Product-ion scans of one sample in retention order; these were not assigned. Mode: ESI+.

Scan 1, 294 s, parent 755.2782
<pre>
99.0403, 19
105.0658, 37
116.0619, 22
119.0820, 27
135.0810, 43
155.0835, 19
167.0802, 36
168.0874, 18
173.0910, 19
181.0971, 37
183.1104, 19
195.1128, 100
209.1295, 38
253.1569, 54
254.1602, 22
275.1397, 24
313.1735, 24
337.1032, 25
365.1282, 23
390.4743, 19
445.7572, 20
460.4716, 23
508.2962, 24
519.2513, 22
562.2860, 26
575.2443, 22
613.2855, 24
614.2922, 29
615.0642, 19
687.2397, 26
695.2845, 31
702.4060, 21
735.4603, 19
753.2956, 21
753.3983, 21
753.4140, 21
</pre>

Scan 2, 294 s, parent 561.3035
<pre>
97.0981, 12
105.0312, 11
125.0958, 22
213.1134, 16
214.1127, 13
227.1246, 40
228.1337, 11
231.1218, 17
245.1383, 23
246.1346, 16
261.1076, 47
337.1033, 16
355.2068, 54
365.1311, 11
369.2287, 55
370.2221, 15
373.2205, 59
374.2198, 24
383.2269, 11
385.2121, 13
387.2361, 35
388.2350, 31
397.2254, 25
401.2135, 50
402.2290, 11
405.2538, 11
415.2283, 37
498.4917, 15
510.0009, 12
525.3010, 62
526.3045, 14
543.3134, 100
544.3156, 19
545.3034, 12
545.3373, 13
559.2843, 20
</pre>

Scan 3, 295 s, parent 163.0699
<pre>
105.0324, 100
106.0347, 13
133.0645, 8
136.9662, 6
140.9928, 11
145.0513, 9
147.9776, 8
163.0732, 57
</pre>

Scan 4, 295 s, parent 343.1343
<pre>
105.0324, 36
106.0316, 9
163.0736, 100
164.0747, 11
</pre>

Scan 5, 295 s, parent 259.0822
<pre>
97.0696, 73
105.0262, 61
106.0352, 79
113.0594, 67
117.0948, 64
120.0865, 64
123.0810, 73
139.0730, 67
151.0699, 61
153.9943, 70
163.1109, 73
163.1388, 73
164.0832, 64
167.0009, 58
177.0867, 64
178.9940, 58
193.1950, 58
200.0838, 67
212.0985, 79
212.2027, 61
213.1218, 70
213.1654, 70
217.0754, 64
224.0259, 64
225.1462, 58
240.1982, 58
241.1745, 100
250.1344, 73
257.2435, 97
</pre>

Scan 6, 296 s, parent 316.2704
<pre>
105.0310, 26
123.1142, 7
135.1145, 5
149.0581, 100
150.0615, 10
177.0889, 12
233.2190, 5
263.2345, 6
280.2608, 25
281.2630, 7
298.2707, 25
299.2701, 6
</pre>

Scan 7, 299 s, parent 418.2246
<pre>
97.0579, 5
101.0566, 11
111.0420, 18
119.0799, 6
129.0535, 12
147.0619, 12
149.0195, 11
153.0509, 6
197.0506, 5
201.1097, 47
202.1137, 9
213.0784, 6
217.0788, 5
219.1253, 5
227.0566, 4
229.1433, 5
235.0954, 5
235.1686, 5
253.0136, 5
257.1064, 5
271.1608, 5
285.0518, 5
302.3173, 5
309.1692, 5
311.1456, 12
318.0768, 5
329.1573, 29
329.3514, 5
330.1674, 9
347.1720, 5
361.1686, 6
383.2076, 14
400.0399, 5
401.2157, 100
402.2192, 32
416.2662, 5
</pre>

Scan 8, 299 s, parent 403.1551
<pre>
99.0423, 10
105.0310, 21
107.0840, 8
111.0419, 17
122.0817, 9
129.0521, 28
139.1057, 9
163.0741, 29
183.0992, 25
183.1434, 9
184.1079, 9
201.1107, 100
202.1107, 22
208.1034, 9
209.1140, 9
212.1189, 10
220.1329, 10
221.1015, 9
245.0697, 9
252.1352, 9
254.1122, 10
255.1578, 8
265.0991, 8
269.1609, 9
286.1926, 9
303.7294, 9
311.1426, 16
329.1581, 26
351.2663, 8
363.0641, 8
369.2270, 9
375.1760, 11
383.2016, 13
393.7264, 8
401.2107, 46
401.3174, 10
</pre>

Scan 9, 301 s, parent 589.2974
<pre>
107.0828, 9
125.0946, 18
139.0767, 9
143.1022, 12
153.0918, 8
171.1013, 11
175.0975, 8
188.1167, 7
207.1763, 7
213.1089, 36
214.1129, 12
227.1262, 80
228.1243, 11
245.1317, 15
251.1523, 7
261.1075, 17
337.1063, 7
365.1306, 8
383.2032, 54
384.2071, 19
397.2169, 40
398.2220, 24
399.2246, 9
401.2141, 100
402.2165, 31
403.2202, 17
415.2275, 65
416.2329, 28
535.2956, 12
536.3001, 10
537.3322, 7
553.2990, 96
554.3022, 32
571.3083, 89
572.3086, 36
573.3163, 16
</pre>

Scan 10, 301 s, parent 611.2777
<pre>
97.0966, 54
120.0604, 65
125.0920, 56
126.1036, 50
137.1036, 50
164.0951, 61
213.0726, 50
214.1129, 48
221.1341, 54
233.1821, 54
237.0811, 48
243.0818, 48
245.0687, 48
249.0070, 50
267.1544, 100
268.1605, 54
277.1189, 50
293.1750, 50
298.1353, 61
310.2048, 48
320.1545, 50
322.2140, 48
338.1033, 67
365.1400, 89
375.2569, 50
403.2793, 56
418.2481, 50
435.0850, 50
445.2330, 61
501.1724, 54
514.6274, 54
560.3081, 52
580.0566, 61
590.3248, 48
608.3331, 85
609.3269, 87
</pre>

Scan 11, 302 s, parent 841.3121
<pre>
109.0619, 41
115.0532, 41
115.0745, 41
117.0665, 59
119.0843, 52
129.0656, 38
131.0835, 48
143.0817, 64
149.0957, 46
151.0741, 43
155.0809, 57
157.1002, 38
161.0934, 39
175.1070, 41
185.0966, 39
191.0979, 39
195.1168, 100
197.0874, 38
199.1457, 39
201.1625, 38
206.1082, 48
207.0333, 44
211.1125, 75
215.1381, 39
231.1613, 41
237.1283, 39
580.7463, 49
581.2448, 43
593.8563, 46
613.0251, 41
625.3583, 46
626.1690, 44
661.2691, 61
677.7975, 41
700.4163, 39
800.4539, 46
</pre>

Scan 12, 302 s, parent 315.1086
<pre>
97.1010, 5
105.0326, 49
111.0831, 6
121.0974, 5
127.0744, 5
137.1315, 5
139.0731, 14
141.0920, 6
147.0818, 5
149.0582, 100
149.0875, 5
150.0615, 10
155.0423, 6
158.0772, 5
163.0769, 9
177.0895, 38
177.1265, 5
178.0898, 6
191.1056, 6
204.0972, 7
215.0127, 5
221.2198, 6
227.1225, 5
231.2127, 5
239.1242, 5
250.0560, 5
252.1984, 5
269.0645, 5
279.2296, 13
279.2677, 5
280.2454, 5
297.2297, 6
298.0838, 5
299.2004, 5
309.1098, 6
313.1596, 21
</pre>

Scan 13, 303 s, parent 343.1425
<pre>
105.0317, 47
106.0353, 9
107.0819, 4
108.0883, 4
126.9668, 4
149.0570, 8
151.0676, 5
155.1079, 5
159.9676, 5
163.0741, 100
164.0771, 26
165.0782, 6
177.0603, 4
197.0080, 4
199.0840, 5
207.0390, 6
226.9967, 5
228.0944, 5
249.0666, 4
259.1091, 5
268.0075, 6
272.1012, 6
279.2212, 4
291.1981, 5
293.1308, 4
295.2040, 4
325.2403, 4
325.2725, 4
</pre>

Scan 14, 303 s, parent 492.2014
<pre>
105.0320, 38
106.0331, 6
107.0799, 6
108.0201, 7
117.0884, 36
118.0948, 6
142.0714, 6
143.0518, 6
149.0216, 10
149.0578, 100
150.0610, 9
157.9897, 6
193.0838, 42
194.0892, 10
197.1363, 6
199.1092, 6
204.1342, 6
207.0677, 6
211.0960, 13
228.0583, 6
257.0650, 6
261.1053, 7
265.1079, 13
276.1996, 10
293.1716, 6
309.1342, 8
311.1229, 8
341.0992, 43
342.1053, 9
392.2091, 7
399.1566, 10
419.2774, 6
435.2631, 7
465.2755, 6
472.2735, 7
475.2002, 9
</pre>

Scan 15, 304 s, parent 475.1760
<pre>
103.0523, 9
105.0329, 40
114.1019, 7
117.0872, 21
141.1109, 8
145.0993, 7
149.0201, 12
149.0573, 100
149.0972, 9
150.0639, 9
151.0615, 7
168.0767, 9
172.1153, 8
173.1247, 9
193.0836, 43
195.1048, 10
203.1071, 7
209.1527, 7
231.0434, 7
233.0740, 8
237.0688, 9
245.1288, 8
252.0563, 7
265.1023, 7
318.1867, 8
321.0444, 9
321.1244, 8
333.1036, 8
341.0974, 9
342.0898, 8
379.1801, 11
414.2162, 10
429.3327, 12
435.2050, 8
448.1112, 9
457.2863, 13
</pre>

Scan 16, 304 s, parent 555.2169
<pre>
117.0684, 50
118.0732, 57
119.0809, 85
131.0831, 72
143.1093, 54
145.0989, 93
171.0981, 54
178.0855, 48
199.1344, 52
213.1074, 67
218.1315, 67
224.1003, 59
245.1337, 52
261.1078, 70
283.1015, 48
293.2211, 83
297.2159, 48
314.1988, 52
323.1191, 67
323.1781, 54
351.2699, 50
385.2239, 63
403.2433, 52
427.2039, 54
429.1663, 48
429.2487, 52
455.2422, 57
473.2341, 67
476.2274, 59
517.2978, 100
519.3405, 59
521.3488, 50
537.3280, 50
539.3365, 96
553.2202, 100
553.3123, 76
</pre>

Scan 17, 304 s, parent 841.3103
<pre>
91.0515, 69
117.0794, 51
128.0601, 80
131.0874, 49
143.0798, 57
144.0904, 51
145.0971, 82
155.0804, 100
159.1192, 55
161.0884, 49
167.0866, 57
179.0393, 61
204.0915, 65
205.0970, 76
213.0000, 57
213.1277, 51
235.1329, 82
253.0736, 73
253.1527, 53
254.1628, 51
267.0513, 49
279.1704, 98
291.0918, 49
339.1870, 67
341.2028, 67
362.1893, 59
421.1865, 65
422.1849, 49
426.7315, 51
431.1732, 55
481.2208, 69
492.2923, 55
541.2335, 76
601.2505, 71
781.3151, 59
839.3374, 76
</pre>

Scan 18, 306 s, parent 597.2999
<pre>
105.0344, 14
107.0860, 14
111.0432, 14
118.0775, 17
123.0766, 14
126.0968, 13
169.0265, 14
187.0573, 14
194.0637, 14
199.1497, 12
211.0257, 12
211.0939, 13
227.1192, 13
229.1313, 14
249.0920, 13
283.1516, 13
301.1382, 15
306.1560, 14
311.1859, 13
316.0658, 13
317.1625, 13
338.1663, 13
353.2326, 13
357.2271, 13
395.2149, 14
401.1977, 15
429.1621, 18
434.2307, 14
437.2078, 17
480.3188, 16
541.6830, 15
555.1945, 14
563.2388, 15
564.3482, 18
586.5337, 13
595.3454, 100
</pre>

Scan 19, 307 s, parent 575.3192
<pre>
97.0994, 8
125.0940, 15
171.0987, 6
227.1261, 62
228.1290, 18
229.1341, 6
233.0804, 6
245.1352, 26
246.1400, 8
261.1081, 23
293.2109, 9
337.1012, 74
338.1032, 23
365.1319, 24
366.1365, 5
369.2245, 53
370.2298, 11
387.2351, 100
388.2372, 32
389.2397, 6
397.2208, 14
399.2355, 20
400.2390, 6
415.2299, 62
416.2343, 10
437.2490, 7
455.2654, 6
519.3301, 6
537.3483, 6
539.3184, 44
540.3200, 15
557.3318, 88
558.3274, 16
559.3392, 7
573.3388, 6
575.3259, 11
</pre>

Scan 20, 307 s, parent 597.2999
<pre>
125.0910, 19
149.0607, 15
165.1333, 18
171.1059, 16
188.0975, 18
207.0904, 17
216.1365, 16
218.1463, 19
227.1244, 22
235.0892, 18
238.1137, 16
246.1883, 18
261.0489, 18
261.1099, 15
265.1541, 16
285.1625, 15
286.1975, 15
357.1595, 18
365.1923, 17
388.2384, 16
399.1614, 17
401.0982, 15
413.2254, 22
445.1196, 16
446.2066, 17
456.6614, 15
505.2709, 16
525.2944, 16
531.7161, 16
541.3332, 20
548.1807, 16
562.1165, 17
577.5156, 22
583.3061, 17
588.8666, 17
595.3423, 100
</pre>

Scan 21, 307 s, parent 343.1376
<pre>
105.0319, 51
106.0338, 8
163.0734, 100
164.0775, 20
233.1940, 4
277.2082, 4
281.1246, 4
297.1062, 4
307.2259, 6
</pre>

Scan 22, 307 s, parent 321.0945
<pre>
91.0544, 30
100.9888, 26
105.0324, 22
105.0691, 22
115.0505, 22
151.1115, 29
155.0992, 29
173.9969, 23
177.0889, 23
181.1872, 22
185.1140, 21
195.0482, 27
199.0710, 90
221.0808, 22
221.1133, 26
224.1212, 27
234.1513, 22
243.1438, 30
247.2406, 23
255.1559, 27
265.2706, 29
274.1284, 24
281.1646, 23
282.2745, 24
283.2748, 58
291.1472, 22
297.0583, 22
300.2885, 100
301.2086, 22
301.2892, 22
302.1341, 24
303.1302, 22
318.2914, 34
319.1335, 24
319.1708, 31
319.3004, 39
</pre>

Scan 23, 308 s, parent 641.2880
<pre>
96.0869, 28
101.0568, 22
105.0732, 23
109.0640, 22
111.0444, 66
112.0807, 22
125.0974, 21
129.0547, 23
130.0590, 24
143.1089, 22
201.1113, 100
207.2049, 22
215.1371, 27
220.1772, 26
233.0786, 22
245.0666, 39
247.2063, 22
251.1481, 23
273.1668, 45
283.1350, 23
323.1961, 22
345.1929, 31
369.1525, 55
402.2123, 38
441.2002, 55
473.2776, 26
474.2713, 27
475.2677, 38
485.0846, 22
505.7492, 22
572.3919, 26
588.3940, 27
602.3243, 35
603.3297, 32
638.3157, 28
639.3325, 78
</pre>

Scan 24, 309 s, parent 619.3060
<pre>
99.0427, 5
101.0601, 8
105.0691, 5
111.0425, 20
112.0423, 6
114.1019, 7
129.0551, 11
130.0567, 5
175.1080, 5
201.1108, 51
202.1116, 7
229.1495, 5
255.0861, 5
273.1686, 55
274.1738, 5
289.1414, 6
291.1781, 6
293.1035, 5
303.1233, 5
383.1937, 5
401.2143, 100
402.2175, 24
403.2274, 7
409.0652, 8
413.2618, 7
473.2779, 20
474.2799, 10
521.2696, 6
529.2643, 19
541.2469, 8
571.1654, 6
601.3199, 68
602.3187, 33
603.3292, 7
607.3281, 5
617.3683, 11
</pre>

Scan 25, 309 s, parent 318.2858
<pre>
105.0318, 15
106.0367, 13
108.0800, 7
108.9934, 6
109.1014, 7
123.0369, 7
149.0577, 19
149.1336, 8
150.0607, 5
151.0651, 11
159.0636, 6
163.0703, 7
164.1129, 6
175.0844, 7
177.0901, 19
178.0939, 7
181.1230, 7
191.1776, 7
199.0615, 7
211.1500, 7
229.0863, 8
231.0404, 8
239.1580, 6
263.2055, 7
264.2613, 6
265.2383, 6
265.2674, 6
282.2779, 9
283.0213, 8
283.2789, 7
297.0617, 6
300.2838, 32
301.2910, 7
316.3197, 100
</pre>

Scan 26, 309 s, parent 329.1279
<pre>
105.0318, 9
107.0821, 19
109.1034, 10
119.0864, 9
125.0935, 15
133.1012, 9
135.1124, 19
145.1041, 11
149.0571, 100
153.1272, 23
191.1744, 40
198.0754, 9
199.1008, 10
201.1117, 9
209.1872, 18
214.1161, 11
247.0907, 11
260.1118, 11
261.1131, 10
268.2711, 9
269.2653, 9
272.1012, 11
279.2327, 10
285.2719, 16
289.0873, 9
291.1868, 9
292.1937, 9
293.1716, 10
293.2128, 9
295.2323, 13
302.1341, 10
309.1726, 10
311.0633, 9
311.2150, 15
312.2234, 10
327.0710, 16
</pre>

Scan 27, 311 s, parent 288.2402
<pre>
106.0849, 100
107.0875, 9
227.1987, 39
228.2015, 12
270.2405, 8
</pre>

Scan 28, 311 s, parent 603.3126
<pre>
97.0991, 4
107.0819, 4
125.0930, 14
135.0801, 5
153.0888, 5
189.1097, 6
227.1260, 58
228.1286, 9
245.1369, 6
365.1340, 6
379.2086, 5
397.2205, 54
398.2236, 11
415.2297, 100
416.2344, 28
417.2350, 8
549.3003, 8
567.3145, 37
568.3180, 23
569.3214, 6
585.3240, 41
586.3287, 19
</pre>

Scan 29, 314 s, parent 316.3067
<pre>
96.9894, 5
105.0326, 40
105.0696, 7
106.0885, 5
119.0821, 6
120.9924, 6
124.0845, 5
125.1298, 5
134.0571, 6
135.0419, 5
137.1262, 6
145.0347, 6
149.0571, 100
150.0609, 15
163.0714, 9
163.1135, 7
177.0905, 9
190.1207, 6
193.0322, 5
199.0587, 6
207.1362, 5
218.0887, 6
218.9958, 7
225.1672, 5
226.0835, 11
229.0833, 5
232.0811, 7
235.0863, 5
237.0259, 5
275.0785, 9
279.2038, 7
279.2248, 13
281.2115, 5
298.1318, 6
299.2227, 6
314.3073, 6
</pre>

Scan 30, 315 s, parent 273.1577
<pre>
101.0587, 11
111.0421, 71
112.0463, 7
129.0525, 100
130.0558, 18
157.1188, 5
165.0887, 5
183.0996, 25
201.1104, 93
202.1134, 5
</pre>

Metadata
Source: Homo sapiens
Mass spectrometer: maXis
Preparation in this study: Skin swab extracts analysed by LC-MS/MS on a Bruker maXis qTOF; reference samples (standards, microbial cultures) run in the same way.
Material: skin swab
Title: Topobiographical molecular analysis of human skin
